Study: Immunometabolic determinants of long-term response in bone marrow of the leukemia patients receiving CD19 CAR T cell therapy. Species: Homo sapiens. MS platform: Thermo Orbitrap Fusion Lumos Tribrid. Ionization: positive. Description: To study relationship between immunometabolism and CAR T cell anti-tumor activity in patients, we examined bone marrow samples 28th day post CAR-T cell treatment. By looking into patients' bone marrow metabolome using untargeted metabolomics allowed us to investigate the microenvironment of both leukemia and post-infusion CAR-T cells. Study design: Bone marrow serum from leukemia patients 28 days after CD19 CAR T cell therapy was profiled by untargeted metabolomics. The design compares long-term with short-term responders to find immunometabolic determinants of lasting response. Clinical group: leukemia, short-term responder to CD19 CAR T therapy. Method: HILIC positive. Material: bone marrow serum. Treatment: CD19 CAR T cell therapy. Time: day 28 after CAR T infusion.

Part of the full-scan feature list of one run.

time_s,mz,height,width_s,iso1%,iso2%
558,365.029,3.4e5,4,-,-
558,343.047,3.3e5,3,-,-
558,587.120,2.3e5,2,-,-
558,162.112,1.5e5,21,-,-
558,133.028,1.4e6,2,-,-
558,248.022,6.1e5,2,-,-
558,293.098,6.1e5,3,-,-
558,118.086,5.3e5,2,-,-
558,218.975,2.9e5,4,-,-
558,309.964,2.2e5,4,-,-
558,285.119,2.2e5,4,-,-
558,235.951,1.6e5,3,-,-
559,157.061,4.6e5,23,-,-
559,117.074,3.8e5,2,-,-
559,85.065,3.2e5,7,-,-
559,475.137,2.7e5,2,-,-
559,377.169,3.5e5,4,-,-
559,205.118,2.0e5,2,-,-
559,497.120,1.9e5,3,-,-
559,253.047,1.9e5,5,-,-
559,363.155,1.7e5,3,-,-
559,279.203,1.7e5,3,-,-
559,128.071,1.7e5,12,-,-
560,99.092,1.1e6,7,7,-
560,205.155,8.0e5,6,-,-
560,124.087,7.9e5,6,-,-
560,125.107,5.2e5,9,-,-
560,106.086,5.1e5,5,-,-
560,312.068,3.5e5,3,-,-
560,174.124,2.2e5,7,-,-
560,100.076,2.1e5,14,-,-
560,188.139,2.0e5,8,-,-
560,175.144,1.7e5,5,-,-
560,70.065,6.3e5,5,-,-
560,271.104,5.9e5,3,17,-
560,85.076,2.2e5,9,-,-
560,204.134,2.2e5,3,-,-
560,203.150,1.9e5,9,-,-
560,302.135,1.6e5,8,-,-
561,255.047,1.7e6,4,8,10
